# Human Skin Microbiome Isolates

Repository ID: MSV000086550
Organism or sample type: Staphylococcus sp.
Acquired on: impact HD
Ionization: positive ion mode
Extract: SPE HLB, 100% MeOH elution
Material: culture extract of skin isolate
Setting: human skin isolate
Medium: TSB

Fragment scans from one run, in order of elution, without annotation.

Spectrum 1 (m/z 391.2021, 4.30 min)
# Peak m/z	RA
391.2014	100
389.2119	13
110.0464	9
373.1737	8
70.0367	6
148.9892	6
136.0533	5
120.0575	4
84.0543	4
209.0470	4
129.0791	4
86.0322	4
130.9784	4
84.0165	3
195.0967	2
231.0997	2
137.0271	2
167.0020	2
330.1695	2
93.0186	2
177.1068	2

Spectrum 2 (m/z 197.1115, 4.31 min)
# Peak m/z	RA
154.0536	100
70.0365	36
124.0886	34
98.0361	30
98.9500	23
153.0432	23
169.1129	19
197.1113	18
141.1160	12
72.0520	12
100.0485	11
150.9478	9
110.0435	8
132.9369	7
155.0573	7
153.1215	7
195.0972	7
91.0279	6
116.9599	5
128.0428	5
130.9783	5
93.0389	5
168.9655	5

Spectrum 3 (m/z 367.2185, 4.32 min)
# Peak m/z	RA
155.0647	100
167.0659	85
129.0472	78
105.0450	70
154.0570	66
141.0482	64
131.0625	63
169.0826	62
181.0827	61
193.0832	59
145.0788	53
143.0638	50
183.0982	48
117.0463	48
157.0796	48
221.0806	46
91.0278	46
195.0987	43
171.0983	41
153.0491	39
178.0595	39
165.0506	38
133.0414	37
179.0660	35
79.0258	34
159.0970	34
239.0930	33
197.1143	32
119.0622	32
119.0246	31
209.1171	30
103.0298	29
142.0559	28
223.1301	25
207.1006	24
221.1158	23

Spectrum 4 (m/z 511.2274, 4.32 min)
# Peak m/z	RA
407.2123	100
408.2166	33
129.0797	12
70.0354	8
136.0542	7
120.0571	7
226.1393	7
263.1229	6
84.0537	5
363.1849	5
110.0468	5
231.1100	4
155.0621	4
217.1149	4
86.0692	4
337.2130	4
169.1149	4
389.2049	3
102.0284	3
409.2181	3
115.0629	3
266.1506	3
213.0725	3
371.2046	3
183.1317	2
280.1326	2
181.0794	2
116.0471	2
141.0777	2
147.0921	2

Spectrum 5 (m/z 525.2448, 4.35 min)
# Peak m/z	RA
407.2128	100
408.2158	28
136.0539	12
120.0570	11
363.1833	10
129.0787	10
212.2205	9
70.0362	9
110.0476	9
279.0238	6
84.0537	6
335.0204	6
409.2234	4
201.1479	4
211.1299	4
86.0693	4
155.0601	4
197.1095	4
84.0166	4
171.0567	4
127.0654	3
130.9779	3
189.0670	3
169.1147	3
389.2085	3
237.0139	3
217.1020	3
200.9913	3
195.0713	3
129.0481	3
72.0518	2
226.1062	2
86.0334	2
226.1376	2
143.0603	2
241.0686	2

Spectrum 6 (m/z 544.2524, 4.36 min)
# Peak m/z	RA
544.2496	100
263.1262	28
535.7455	26
535.2435	25
120.0573	17
522.2399	16
129.0799	15
136.0545	14
226.1384	13
536.2476	12
115.0620	12
522.7416	11
169.1144	11
70.0366	10
264.1288	9
526.2385	9
110.0461	8
530.2484	8
127.0624	8
529.2435	8
171.0566	7
513.2319	7
521.2505	7
84.0533	7
526.7396	6
527.2365	6
211.1250	6
333.1607	5
541.3026	5
197.1120	5
520.7358	5
147.0540	5
86.0326	5
217.1212	5
513.7386	5
536.7444	5

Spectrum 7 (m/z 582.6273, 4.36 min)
# Peak m/z	RA
263.1256	100
129.0800	46
70.0356	33
169.1145	32
110.0467	31
226.1398	30
136.0541	22
264.1298	21
127.0641	20
266.1490	19
120.0567	19
171.0567	19
84.0539	14
166.0676	13
326.1599	13
86.0691	13
274.1419	13
558.0081	12
197.1114	12
183.1325	12
261.1090	11
245.1121	11
371.6820	11
395.1942	10
155.0612	10
526.2372	10
217.1149	10
102.0298	9
115.0618	9
579.3365	9
226.1058	8
186.1050	8
181.0774	8
169.0795	7
227.1476	7
377.1854	7

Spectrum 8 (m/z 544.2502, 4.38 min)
# Peak m/z	RA
544.2498	100
263.1267	48
129.0787	42
70.0356	37
535.2438	32
535.7441	30
136.0532	26
86.0328	25
171.0563	24
120.0571	24
169.1125	23
226.1384	21
110.0464	20
127.0626	18
143.0586	16
522.2383	15
526.7448	15
155.0614	14
115.0628	13
86.0683	12
197.1105	11
264.1350	11
261.1098	11
116.0470	11
104.0279	11
233.1172	10
512.2354	10
522.7463	10
371.1965	10
166.0682	10
84.0529	10
102.0299	9
169.0787	9
520.2371	9
245.1132	9
513.2397	9

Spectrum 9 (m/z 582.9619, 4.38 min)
# Peak m/z	RA
263.1259	100
129.0791	37
70.0358	35
110.0466	31
169.1145	27
226.1403	23
136.0536	21
326.1592	20
120.0566	20
264.1293	19
197.1103	16
266.1475	16
155.0603	14
166.0653	14
115.0618	13
86.0332	12
86.0692	12
143.0967	11
217.1173	9
558.0163	9
84.0533	9
579.7878	9
143.0599	8
171.0572	8
181.0797	8
233.1111	7
267.1556	7
489.2304	7
189.0696	7
371.6804	7
372.1801	7
226.1023	7
254.1337	6
261.1099	6
183.1348	6
395.1957	6

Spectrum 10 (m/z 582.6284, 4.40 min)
# Peak m/z	RA
263.1249	100
169.1143	52
110.0467	44
129.0796	40
70.0365	39
120.0570	37
226.1401	35
171.0575	30
136.0539	25
86.0697	25
115.0613	23
217.1161	20
84.0526	20
264.1304	18
155.0610	18
266.1466	18
197.1124	17
558.0107	15
579.3441	15
86.0332	15
227.1422	14
395.2026	14
377.1811	14
245.1139	14
389.2094	14
199.0921	13
526.2383	13
227.0890	13
326.1630	12
201.1052	11
166.0683	11
116.0456	10
226.1046	10
143.0968	10
189.0680	10
187.0549	10

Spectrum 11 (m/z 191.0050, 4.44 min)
# Peak m/z	RA
151.0413	100
134.0372	66
179.0749	28
116.9620	23
98.9490	22
150.0331	13
130.9800	12
148.9906	11
134.9720	11
166.0668	8
164.0496	6
112.9673	6
135.0437	6
152.0454	5
82.9537	5

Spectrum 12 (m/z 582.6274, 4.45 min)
# Peak m/z	RA
263.1263	100
129.0796	44
70.0362	37
169.1142	29
110.0473	29
226.1401	22
326.1610	21
136.0541	20
266.1497	20
197.1097	19
264.1297	18
120.0562	17
166.0664	14
155.0603	14
217.1163	12
558.0102	11
395.2006	11
245.1128	10
86.0688	10
389.2111	10
579.3452	10
86.0332	9
143.0969	9
377.1839	9
115.0631	9
274.1417	9
171.0569	8
143.0614	8
361.2186	8
489.2320	8
371.2002	8
167.0620	8
116.0456	7
189.0706	7
580.3614	7
183.0981	7

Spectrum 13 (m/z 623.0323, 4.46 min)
# Peak m/z	RA
540.0039	100
623.0316	88
477.9850	40
558.0151	33
393.9642	24
475.9895	23
455.9830	22
413.9718	15
415.9665	15
331.9449	14
351.9512	10
541.0060	10
289.9315	8
457.9783	6
290.9167	6
373.9572	5
269.9242	5
287.9364	5
329.9489	5
353.9471	5
291.9264	5
395.9597	5
478.9835	4
333.9406	4
125.9687	4
311.9374	4

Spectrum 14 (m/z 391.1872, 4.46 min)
# Peak m/z	RA
391.1867	100
374.1825	93
359.1607	48
211.0630	31
375.1876	27
335.1214	20
360.1624	10
318.1184	9
154.9959	9
227.0593	8
376.1855	7
336.1255	6
212.0663	5
303.0954	4
389.2179	4
319.1226	4
361.1613	3
147.0598	3
70.0358	3
139.0004	3
195.0312	3
181.0491	3
331.1317	3
129.0783	3
170.9920	3
120.0571	3
126.9979	3
176.0619	2
191.0376	2
210.0537	2
279.0562	2
195.0654	2
179.0378	2
165.0695	2

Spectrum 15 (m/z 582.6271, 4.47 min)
# Peak m/z	RA
182.0994	100
251.1288	52
432.2479	36
223.1322	29
209.1158	24
263.1254	22
145.0802	18
157.0815	17
449.2743	16
136.0892	15
183.1009	13
181.0823	13
234.0967	12
171.0973	12
131.0631	12
197.1130	11
143.0643	11
433.2502	11
286.1321	10
268.1567	10
252.1316	10
164.0873	10
70.0355	9
233.1163	9
382.2309	8
155.0650	8
119.0626	8
288.1472	7
260.1157	7
159.0956	7
563.3484	7
174.0734	7
266.1407	7
214.1065	7
300.1467	6
314.1649	6

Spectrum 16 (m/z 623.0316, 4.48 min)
# Peak m/z	RA
540.0040	100
623.0312	88
477.9849	38
558.0143	33
393.9637	24
475.9893	23
455.9836	20
413.9711	15
415.9661	14
331.9440	13
541.0056	10
351.9514	10
289.9322	7
457.9797	7
373.9566	5
290.9161	5
329.9489	5
353.9476	5
269.9248	5
287.9373	5
333.9403	4
291.9282	4
311.9384	4
125.9683	4
395.9605	4
391.9692	3
309.9420	3

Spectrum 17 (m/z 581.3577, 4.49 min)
# Peak m/z	RA
182.0990	100
251.1292	38
223.1324	37
209.1162	28
183.1008	20
136.0900	19
143.0636	18
145.0800	18
181.0834	15
432.2470	15
157.0798	14
162.0705	12
131.0631	12
164.0870	11
233.1173	11
155.0648	10
263.1277	10
195.0980	10
268.1568	10
252.1323	10
171.0972	10
119.0616	10
197.1132	9
433.2487	8
224.1361	8
449.2727	8
174.0721	8
234.0975	8
110.0455	7
169.0825	7
214.1071	7
133.0788	7
167.0651	7
129.0458	7
260.1150	7
226.1418	6

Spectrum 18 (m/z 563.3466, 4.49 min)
# Peak m/z	RA
182.0978	100
251.1301	47
223.1325	38
209.1150	32
143.0645	28
432.2474	26
561.3380	25
181.0834	22
129.0798	21
155.0631	21
234.0958	20
214.1082	19
183.1006	19
563.3478	18
145.0793	17
252.1319	17
197.1135	17
136.0915	16
70.0353	16
131.0621	15
164.0885	15
195.0986	15
110.0465	15
120.0574	15
233.1180	14
169.1140	14
119.0608	13
449.2730	12
263.1263	12
136.0542	12
169.0803	12
260.1159	12
171.0605	11
157.0816	11
199.0917	11
86.0688	11

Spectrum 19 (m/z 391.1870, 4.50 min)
# Peak m/z	RA
391.1878	100
374.1838	77
359.1583	40
211.0639	29
335.1204	22
375.1873	21
360.1635	16
318.1208	15
129.0789	8
212.0673	7
227.0571	7
279.0577	7
110.0469	7
376.1793	6
195.0686	6
84.0550	6
154.9953	5
120.0591	5
147.0615	5
319.1161	4
303.0966	4
126.9987	4
86.0679	4
179.0320	4
336.1258	3
361.1639	3
389.2139	3
231.1048	3
221.0808	3
165.0746	3
163.0363	3
130.9784	3
156.0564	3
127.0660	3
70.0344	3
152.9804	3

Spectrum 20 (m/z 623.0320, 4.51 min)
# Peak m/z	RA
540.0038	100
623.0314	85
477.9853	38
558.0148	33
475.9897	24
393.9640	23
455.9824	20
413.9704	16
415.9663	14
331.9444	13
541.0078	9
351.9510	9
289.9319	7
457.9782	6
353.9469	5
269.9244	5
290.9168	5
333.9416	5
287.9361	5
349.9557	5
373.9572	4
329.9482	4
395.9600	4
478.9832	4
291.9280	4
311.9371	4
125.9683	4
274.9192	4
352.9361	3

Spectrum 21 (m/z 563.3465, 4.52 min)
# Peak m/z	RA
182.0987	100
251.1288	56
223.1321	41
432.2464	38
563.3518	37
145.0802	36
209.1157	33
129.0788	31
131.0633	30
155.0632	29
157.0809	27
120.0568	27
181.0810	25
167.0655	25
234.0964	24
561.3431	23
70.0356	22
263.1236	21
136.0908	21
171.0595	20
119.0614	20
252.1329	20
183.0992	20
160.0560	20
174.0719	19
214.1050	19
143.0632	18
164.0881	18
159.0953	17
186.0754	17
110.0459	17
197.1140	17
128.0405	17
171.0975	16
207.0983	16
260.1134	15

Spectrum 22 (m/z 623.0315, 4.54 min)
# Peak m/z	RA
540.0035	100
623.0317	95
477.9850	41
558.0144	33
393.9635	24
475.9899	22
455.9829	20
413.9710	15
415.9667	13
331.9444	12
541.0069	11
351.9509	10
289.9317	7
457.9782	7
353.9457	5
373.9565	5
290.9156	5
269.9236	5
291.9276	5
395.9591	4
125.9684	4
287.9353	4
559.0185	4
333.9385	4

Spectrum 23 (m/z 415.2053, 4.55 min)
# Peak m/z	RA
119.0618	100
135.0580	14
120.0648	13
107.0607	9
91.0275	5
136.0597	3
117.0454	2

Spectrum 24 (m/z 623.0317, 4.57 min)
# Peak m/z	RA
623.0317	100
540.0039	98
477.9854	38
558.0146	33
393.9641	22
475.9899	21
455.9832	19
413.9707	14
415.9661	14
331.9441	12
541.0074	10
351.9523	8
457.9790	7
289.9317	5
290.9155	4
373.9572	4
353.9464	4
269.9237	4

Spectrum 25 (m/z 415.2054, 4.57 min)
# Peak m/z	RA
119.0618	100
135.0580	15
120.0649	12
107.0603	9
91.0274	4
136.0578	3
133.0434	3
129.0787	2

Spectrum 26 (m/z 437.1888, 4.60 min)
# Peak m/z	RA
397.1736	100
415.1844	24
398.1780	24
437.1878	16
375.1920	9
358.1858	6
416.1881	5
399.1747	4
110.0470	4
421.1807	3
412.1771	3
129.0789	3
421.6832	3
376.1959	2
70.0356	2
136.0549	2

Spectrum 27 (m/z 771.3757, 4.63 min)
# Peak m/z	RA
397.1739	100
398.1783	25
415.1833	24
416.1870	6
375.1893	5
399.2411	4
399.1729	4
226.1031	3
129.0798	3
189.0699	3
155.0598	3
70.0364	2
263.1239	2
136.0546	2
150.9861	2
115.0604	2
425.0470	2
417.1818	2

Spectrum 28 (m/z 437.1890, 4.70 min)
# Peak m/z	RA
437.1873	100
299.2469	56
110.0465	25
70.0358	22
129.0805	21
136.0557	19
120.0563	15
268.2499	14
226.1366	13
229.1395	12
300.2509	9
326.1980	9
205.1772	8
303.1086	8
86.0706	8
377.1871	7
395.2009	7
183.1308	7
169.1178	6
84.0528	6
130.9769	6
84.0170	6
254.1388	6
263.1205	6
389.2091	6
397.1715	5
217.1183	5
203.1641	5
227.1420	5
211.1307	4
95.0589	4
266.1484	4
91.0280	4
304.1115	4
166.0676	4
191.1620	4

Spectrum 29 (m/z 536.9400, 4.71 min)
# Peak m/z	RA
255.2188	100
263.1269	92
70.0360	36
169.1149	32
129.0801	31
84.0524	25
136.0542	24
226.1399	22
256.2233	22
120.0569	21
264.1304	20
461.1818	18
197.1128	17
326.1600	17
166.0651	15
389.1812	14
102.0295	13
115.0624	12
155.0607	11
245.1184	11
217.1204	10
227.0880	10
535.2466	10
240.1206	10
227.1442	9
355.1945	8
171.0577	8
261.1122	7
369.1912	7
116.0451	7
119.0611	7
143.0996	7
511.2649	7
181.0770	7
86.0688	6
371.1751	6

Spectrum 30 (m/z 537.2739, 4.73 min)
# Peak m/z	RA
263.1265	100
129.0798	51
70.0361	49
169.1148	42
226.1407	40
217.1186	34
461.1850	31
136.0544	26
255.2180	26
84.0534	21
264.1299	20
120.0566	19
535.2449	17
110.0459	15
245.1160	15
326.1616	15
171.0587	13
197.1091	12
209.0752	11
116.0470	11
187.0535	11
534.3830	10
371.1654	10
143.0608	10
166.0680	9
479.1894	9
389.2099	9
102.0292	9
181.0812	9
389.1796	9
155.0604	8
130.0827	8
443.1738	8
473.2314	8
266.1530	8
486.2304	8

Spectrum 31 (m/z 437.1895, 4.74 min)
# Peak m/z	RA
437.1865	100
299.2458	43
110.0479	40
129.0801	36
70.0358	32
120.0569	32
136.0528	29
183.1302	20
226.1401	19
229.1395	14
303.1128	14
217.1163	13
169.1138	13
326.1935	13
127.0635	12
195.0941	11
211.1268	11
115.0624	10
166.0685	9
389.2135	9
361.2192	9
109.0770	8
254.1390	8
121.0779	8
141.0452	8
130.9808	8
126.0297	7
130.0611	7
86.0674	7
116.0473	7
149.1093	7
300.2531	7
84.0532	7
320.1489	6
245.1119	6
182.0928	6

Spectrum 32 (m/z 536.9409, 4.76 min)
# Peak m/z	RA
263.1270	100
129.0785	45
226.1388	37
169.1162	35
461.1846	34
70.0355	33
217.1173	31
264.1299	28
115.0625	20
240.1190	20
84.0532	17
197.1122	16
136.0553	16
181.0798	15
245.1112	13
102.0296	13
389.1777	13
166.0666	12
462.1854	12
120.0567	12
116.0463	11
326.1610	11
535.2437	11
171.0535	10
215.1072	10
355.1905	10
511.2628	9
371.1983	9
86.0687	9
155.0607	8
534.3768	8
486.2447	8
376.1628	8
389.2081	8
209.0737	8
241.1076	8

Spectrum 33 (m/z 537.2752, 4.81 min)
# Peak m/z	RA
461.1813	100
263.1243	75
169.1140	39
226.1389	38
129.0796	35
479.1971	29
462.1854	24
70.0358	24
120.0553	23
217.1181	22
136.0541	19
197.1095	16
326.1600	15
443.1750	15
84.0529	15
389.1777	14
240.1214	14
245.1152	13
116.0459	13
166.0649	13
534.3840	11
127.0639	11
264.1286	10
181.0793	9
195.0943	9
170.1158	8
215.1050	8
298.1638	7
535.3155	7
143.0973	7
371.1942	6
480.1971	6
227.0898	6
490.2366	6
535.2636	6
155.0619	6

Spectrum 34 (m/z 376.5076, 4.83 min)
# Peak m/z	RA
255.2188	100
320.2469	22
130.9792	20
148.9917	15
129.0779	13
374.3206	12
223.0312	11
256.2234	11
110.0460	10
120.0571	8
84.0543	6
167.0033	5
358.1824	4
178.0423	4
155.0587	4
181.0817	4
112.9670	3
374.2056	3
103.0278	3
86.0332	3
331.1052	3
70.0354	3
224.0328	3
226.1074	2
343.1625	2
315.1456	2
209.1182	2
215.0983	2

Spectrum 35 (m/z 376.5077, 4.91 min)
# Peak m/z	RA
255.2175	100
256.2216	21
130.9787	17
148.9908	15
223.0334	13
318.2308	6
374.3185	5
120.0554	5
167.0038	4
110.0460	4
129.0822	3
147.0224	3
147.0904	3
70.0355	3
116.0457	3
272.1230	3
343.1586	3
244.1514	3

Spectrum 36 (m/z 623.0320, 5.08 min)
# Peak m/z	RA
540.0042	100
623.0317	87
477.9858	40
558.0156	33
393.9641	24
475.9904	23
455.9832	22
413.9708	16
415.9667	15
331.9441	14
541.0070	9
351.9510	9
289.9304	8
457.9796	7
269.9240	5
290.9166	5
329.9496	5
373.9571	4
395.9600	4
353.9470	4
478.9819	4
125.9686	4
287.9355	4
333.9400	4
311.9366	4
291.9270	4

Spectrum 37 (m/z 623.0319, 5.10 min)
# Peak m/z	RA
540.0037	100
623.0315	82
477.9854	40
558.0156	32
475.9901	24
393.9636	24
455.9830	23
413.9710	16
415.9666	14
331.9441	13
541.0057	10
351.9508	10
457.9782	7
289.9320	7
353.9464	6
125.9687	5
269.9248	5
329.9493	5
287.9352	5
290.9164	4
373.9554	4
311.9379	4
395.9598	4
274.9193	4
291.9265	4
333.9414	4
411.9752	3
245.9233	3
309.9423	3
478.9801	3
391.9671	3

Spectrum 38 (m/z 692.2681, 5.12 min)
# Peak m/z	RA
283.2519	100
476.2293	32
284.2548	19
600.2208	18
494.2418	15
477.2353	12
618.2295	10
155.0585	10
495.2474	8
70.0366	7
692.2618	7
601.2172	6
129.0801	6
171.0579	6
396.2735	5
263.1233	5
86.0334	5
496.2455	5
211.1201	4
630.2989	4
120.0568	4
143.0969	4
482.3142	4

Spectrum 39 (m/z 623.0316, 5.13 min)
# Peak m/z	RA
540.0037	100
623.0308	87
477.9849	40
558.0143	34
475.9899	24
393.9638	23
455.9829	22
413.9702	15
415.9669	13
331.9446	13
351.9515	11
541.0067	9
289.9316	7
457.9787	7
269.9247	5
290.9154	5
287.9365	5
395.9600	5
373.9576	5
353.9479	5
291.9280	4
329.9482	4
333.9397	4
559.0181	4
311.9379	4
478.9838	3

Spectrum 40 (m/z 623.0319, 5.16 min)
# Peak m/z	RA
540.0038	100
623.0312	81
477.9852	42
558.0145	33
393.9638	27
475.9894	24
455.9833	21
413.9710	15
415.9660	13
331.9445	13
541.0061	10
351.9518	9
289.9318	8
457.9783	7
269.9243	6
290.9163	5
353.9465	5
395.9593	5
287.9357	4
373.9561	4
329.9485	4
125.9682	4
352.9378	4
333.9405	4
391.9679	4
291.9285	4
478.9855	3
309.9421	3
